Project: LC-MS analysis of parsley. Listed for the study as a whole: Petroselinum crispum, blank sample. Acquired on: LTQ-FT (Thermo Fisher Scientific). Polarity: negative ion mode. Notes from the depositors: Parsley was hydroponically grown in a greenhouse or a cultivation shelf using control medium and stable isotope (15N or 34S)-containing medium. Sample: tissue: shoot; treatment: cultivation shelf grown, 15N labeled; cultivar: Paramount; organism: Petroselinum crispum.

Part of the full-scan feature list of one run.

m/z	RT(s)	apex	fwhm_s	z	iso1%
841.4951	5127	5.6e4	24	1	42
875.4641	5162	2.9e4	27	1	50
485.2754	5170	5.8e4	19	1	25
479.2908	5205	3.2e4	32	1	23
295.2276	5247	4.1e4	11	-	-
295.2277	5258	4.6e4	10	1	18
823.3537	5352	8.1e4	21	1	42
869.3592	5354	6.1e4	21	1	46
705.3484	5360	2.4e4	18	1	39
537.3277	5389	5.8e4	23	1	27
753.4058	5431	7.6e4	19	1	38
869.4903	5476	3.6e4	56	1	47
915.4956	5479	6.3e4	59	1	46
685.3795	5481	7.3e4	24	1	37
430.9733	5486	7.4e4	48	1	8
494.9692	5489	5.6e4	51	1	9
711.3956	5511	5.3e4	24	1	36
697.3796	5511	2.1e4	24	1	36
1037.6586	5604	2.3e4	49	1	51
825.3701	5612	2.2e4	20	1	50
503.2783	5635	2.8e4	21	1	26
567.3435	5645	2.4e4	65	1	28
559.2913	5650	3.0e4	21	1	34
715.3825	5666	6.8e4	37	-	-
743.4222	5666	2.1e4	34	1	45
853.4815	5669	2.2e4	26	1	49
716.3862	5674	2.5e4	34	-	-
577.2688	5711	4.5e4	54	1	30
585.3065	5725	9.1e4	19	1	29
663.4258	5741	1.1e5	30	1	37
725.4113	5765	4.3e4	27	1	39
679.4057	5773	7.0e4	32	1	36
527.3226	5784	5.8e4	19	1	26
845.4847	5795	2.7e4	16	1	56
737.4113	5803	3.0e4	19	1	39
799.5005	5808	3.1e4	24	1	46
845.4842	5829	7.1e4	21	1	50
921.5369	5838	3.1e4	21	1	56
823.4846	5856	4.8e4	48	1	46
845.4840	5864	6.4e4	19	1	54
